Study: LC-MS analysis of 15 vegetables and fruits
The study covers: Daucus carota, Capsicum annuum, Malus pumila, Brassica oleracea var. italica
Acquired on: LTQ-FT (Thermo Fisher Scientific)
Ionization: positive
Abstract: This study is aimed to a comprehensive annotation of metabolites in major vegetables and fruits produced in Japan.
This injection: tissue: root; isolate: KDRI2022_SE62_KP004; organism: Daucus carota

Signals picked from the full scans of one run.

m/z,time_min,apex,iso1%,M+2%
388.048,42.15,1.0e5,-,-
389.048,42.15,8.3e4,-,-
519.186,42.38,2.4e5,32,-
319.117,42.38,2.1e5,17,-
481.170,42.38,2.1e5,26,-
498.196,42.38,1.3e5,24,-
357.118,42.59,1.2e5,-,-
925.249,42.67,2.3e5,96,-
369.117,42.76,4.2e6,19,3
611.160,42.76,2.4e5,29,-
754.255,42.76,1.4e5,38,-
414.175,42.76,1.2e5,-,-
386.144,42.85,1.7e5,22,-
759.210,42.85,1.5e5,36,-
535.275,42.85,1.4e5,-,-
473.201,43.26,1.8e5,22,-
416.191,43.31,9.8e4,20,-
503.191,43.37,3.8e5,28,6
633.202,43.37,1.1e5,33,-
821.212,43.37,9.0e4,38,13
538.228,43.37,8.3e4,26,-
970.282,43.42,1.7e5,50,15
460.144,43.61,1.6e5,17,4
443.118,43.61,8.3e4,22,-
905.269,43.66,1.4e5,45,-
436.217,43.66,1.0e5,21,-
935.280,43.99,9.7e4,46,17
475.217,44.21,1.2e5,27,-
611.233,44.37,7.3e5,32,8
628.260,44.37,2.5e5,31,7
649.189,44.37,9.3e4,37,-
633.214,44.37,8.1e4,30,-
465.102,44.60,8.5e5,23,-
609.217,44.91,9.7e4,31,-
581.186,44.98,4.2e5,31,7
605.186,45.04,7.0e5,33,9
640.223,45.04,2.2e5,32,8
567.170,45.19,9.9e4,29,-
611.196,45.50,1.0e5,32,-
637.176,45.58,1.1e5,31,9
589.191,45.84,2.5e5,33,-
624.229,45.84,9.9e4,32,-
551.102,46.16,9.0e4,28,-
609.217,46.21,1.6e5,31,-
436.217,46.45,9.3e4,21,-
611.233,46.50,3.0e5,32,7
479.115,46.82,1.3e5,21,-
443.118,46.88,1.4e6,21,4
457.133,46.88,7.2e5,23,4
460.144,46.88,9.9e4,21,-
502.191,46.94,1.1e5,24,-
771.233,47.07,2.8e5,38,-
398.108,47.15,5.7e5,19,3
195.065,47.15,9.0e4,12,-
517.133,47.50,9.5e4,29,-
549.175,47.75,1.1e5,28,-
511.108,47.82,9.6e4,24,-
473.129,48.16,8.1e4,22,-
517.133,48.27,7.7e5,28,6
349.055,48.64,3.6e6,19,3
546.124,48.64,1.4e6,30,7
1057.186,48.64,7.2e5,54,19
1074.214,48.64,7.2e5,56,20
877.145,48.64,3.7e5,44,14
525.066,48.67,9.4e4,-,-
477.139,48.80,1.1e5,25,-
471.112,49.39,1.3e5,22,-
457.206,50.21,3.2e5,26,-
349.055,50.33,1.8e5,18,-
357.118,50.44,2.8e5,15,2
533.165,50.44,2.6e5,-,-
550.191,50.44,1.9e5,27,-
339.107,50.44,1.6e5,16,-
459.222,50.56,5.8e5,25,5
466.264,50.68,8.1e4,-,-
561.159,51.62,1.4e6,30,7
460.181,51.62,1.2e5,-,-
560.139,51.93,1.5e5,-,-
363.071,51.93,1.4e5,21,-
531.149,52.19,2.3e6,28,7
349.055,52.63,4.5e5,18,3
590.150,52.63,4.0e5,32,7
621.181,53.14,1.3e5,29,-
444.149,53.14,8.7e4,23,-
1085.218,53.35,3.2e5,56,21
349.055,53.39,3.0e6,19,3
560.139,53.39,1.4e6,28,7
1102.244,53.39,5.5e5,56,22
891.160,53.39,3.0e5,42,14
565.095,53.44,8.1e4,31,-
501.144,54.08,1.3e5,22,-
418.206,55.72,2.3e5,21,5
387.107,56.43,1.1e5,23,-
363.070,56.81,9.1e4,19,-
574.155,56.87,1.1e5,29,5
549.139,58.74,8.4e4,31,-
579.148,59.18,1.2e6,34,9
566.252,59.80,8.3e4,26,-
973.497,60.91,8.4e4,55,18
566.252,61.83,1.3e5,32,-
566.252,62.49,9.3e4,29,-
316.284,64.96,5.7e5,19,-
566.252,65.20,8.1e4,33,-
230.248,65.65,1.6e5,15,-
461.159,66.83,1.8e5,28,6
352.251,68.52,1.0e5,17,-
634.227,70.27,2.4e5,35,9
461.159,70.27,2.2e5,30,7
639.182,70.27,1.5e5,39,10
550.257,70.44,3.2e5,31,8
228.195,70.61,8.8e4,13,-
477.153,71.41,1.1e5,33,-
425.136,72.66,1.6e5,25,8
432.238,72.66,1.0e5,-,-
387.180,72.71,7.2e5,25,4
790.379,72.71,6.9e5,48,14
404.206,72.71,5.5e5,26,-
811.307,72.71,2.6e5,51,21
249.206,72.81,1.6e5,16,-
209.081,73.22,2.3e5,11,-
650.175,73.45,1.5e5,108,-
253.085,73.52,2.1e7,18,2
505.163,73.52,1.7e6,39,7
677.021,73.52,3.2e5,-,-
675.749,73.52,2.7e5,-,-
614.738,73.52,2.1e5,-,-
962.238,73.52,1.6e5,-,-
959.680,73.52,1.3e5,-,-
1120.608,73.52,1.2e5,-,-
671.962,73.52,1.2e5,-,-
615.792,73.52,1.1e5,-,-
846.082,73.52,8.8e4,-,-
776.216,73.52,8.5e4,77,-
750.203,73.59,2.0e5,-,-
748.642,73.59,1.3e5,-,-
674.481,73.59,1.2e5,-,-
610.564,73.59,1.1e5,-,-
253.066,73.59,8.0e4,-,-
612.644,73.63,1.4e5,-,-
277.179,73.88,1.0e5,-,-
364.193,74.48,9.4e4,23,-
696.416,76.21,1.1e5,34,9
679.389,76.21,9.2e4,38,-
402.357,76.33,8.1e4,25,-
715.273,76.69,2.2e5,44,13
591.222,76.69,1.0e5,38,-
323.127,76.75,2.2e5,21,-
921.312,76.75,9.6e4,64,-
461.159,76.81,8.1e5,31,6
616.217,76.81,3.3e5,38,10
518.323,77.70,1.6e5,30,5
478.292,78.56,1.0e6,26,4
478.292,79.92,2.4e6,26,5
955.577,79.92,2.0e5,46,15
520.339,82.01,1.2e6,29,6
293.174,82.15,1.0e5,18,-
520.339,83.71,3.9e6,30,6
1039.672,83.71,3.2e5,60,18
558.295,83.71,8.0e4,29,-
282.185,83.78,1.0e5,23,-
454.292,84.08,6.2e5,24,4
424.196,87.11,1.7e5,24,-
307.117,87.11,1.2e5,-,-
470.341,87.19,1.0e5,34,-
582.381,87.19,9.5e4,-,-
727.508,87.28,4.3e6,54,15
485.341,87.28,2.9e6,36,7
745.518,87.28,1.5e6,55,15
768.535,87.28,1.4e6,57,17
709.497,87.28,1.2e6,54,16
969.675,87.28,1.1e6,74,27
599.388,87.28,1.0e6,46,12
544.379,87.28,9.9e5,37,8
284.201,87.28,9.6e5,15,-
526.368,87.28,8.8e5,37,7
503.352,87.28,8.1e5,39,6
467.331,87.28,7.6e5,39,6
786.545,87.28,6.1e5,59,-
671.482,87.28,5.3e5,51,13
987.686,87.28,4.9e5,64,31
951.667,87.28,3.2e5,79,-
841.557,87.28,3.1e5,60,-
617.399,87.28,3.0e5,51,-
750.525,87.28,2.4e5,54,-
357.221,87.28,2.3e5,30,-
508.357,87.28,2.2e5,49,-
640.415,87.28,2.1e5,51,-
266.190,87.28,1.9e5,19,-
573.373,87.28,1.8e5,46,-
225.164,87.28,1.8e5,15,-
797.624,87.28,1.7e5,58,-
712.511,87.28,1.7e5,-,-
913.650,87.28,1.6e5,61,-
653.474,87.28,1.5e5,51,-
673.218,87.28,1.4e5,-,-
1010.702,87.28,1.4e5,99,-
859.569,87.28,1.3e5,71,-
567.395,87.28,1.2e5,43,-
689.495,87.28,1.2e5,-,-
325.227,87.28,1.2e5,20,-
398.248,87.28,1.2e5,33,-
804.556,87.28,1.0e5,53,-
429.316,87.28,9.9e4,-,-
677.022,87.28,9.9e4,-,-
856.662,87.28,9.3e4,59,-
750.203,87.28,8.9e4,-,-
543.363,87.28,8.9e4,-,-
815.630,87.36,1.1e5,-,-
496.339,90.43,8.1e5,26,5
352.248,90.43,1.4e5,21,-
235.169,90.49,2.3e5,17,-
357.204,90.49,1.1e5,20,-
373.177,90.49,8.5e4,26,-
285.185,95.70,1.3e6,20,2
527.352,95.70,3.2e5,38,6
769.518,95.70,1.1e5,63,-
871.551,95.70,1.1e5,62,-
485.341,95.70,1.1e5,38,-
811.530,95.70,9.8e4,-,-
628.399,95.70,9.2e4,43,-
467.330,95.70,9.1e4,32,-
587.372,95.70,8.7e4,35,-
829.539,95.70,8.6e4,-,-
568.378,95.70,8.6e4,-,-
243.174,95.78,2.4e5,17,-
607.255,96.07,1.4e5,34,-
450.285,97.12,1.2e5,24,5
327.271,97.79,1.4e5,23,3
471.362,99.59,3.5e5,36,8
937.862,99.59,2.6e5,78,41
653.575,99.59,1.9e5,57,17
309.232,99.59,1.6e5,24,-
453.351,99.59,1.4e5,34,-
715.544,99.59,9.2e4,54,-
599.409,99.59,9.0e4,-,-
951.843,99.59,8.4e4,82,64
268.206,99.64,8.5e5,21,2
666.603,99.64,6.6e5,54,21
643.587,99.64,3.1e5,52,20
697.534,99.64,2.6e5,55,-
640.563,99.64,1.5e5,-,-
639.555,99.64,1.5e5,-,-
512.388,99.64,1.3e5,38,-
783.647,99.64,1.1e5,65,-
282.279,99.71,1.2e5,20,-
328.285,100.23,9.3e4,25,-
610.185,101.09,1.9e5,59,43
666.604,102.26,3.0e5,57,22
653.574,102.76,1.2e5,51,20
600.416,103.71,2.0e5,49,11
599.410,103.71,8.9e4,-,-
850.253,104.92,7.6e5,78,67
864.268,104.92,2.0e5,83,73
282.279,104.92,8.6e4,-,-
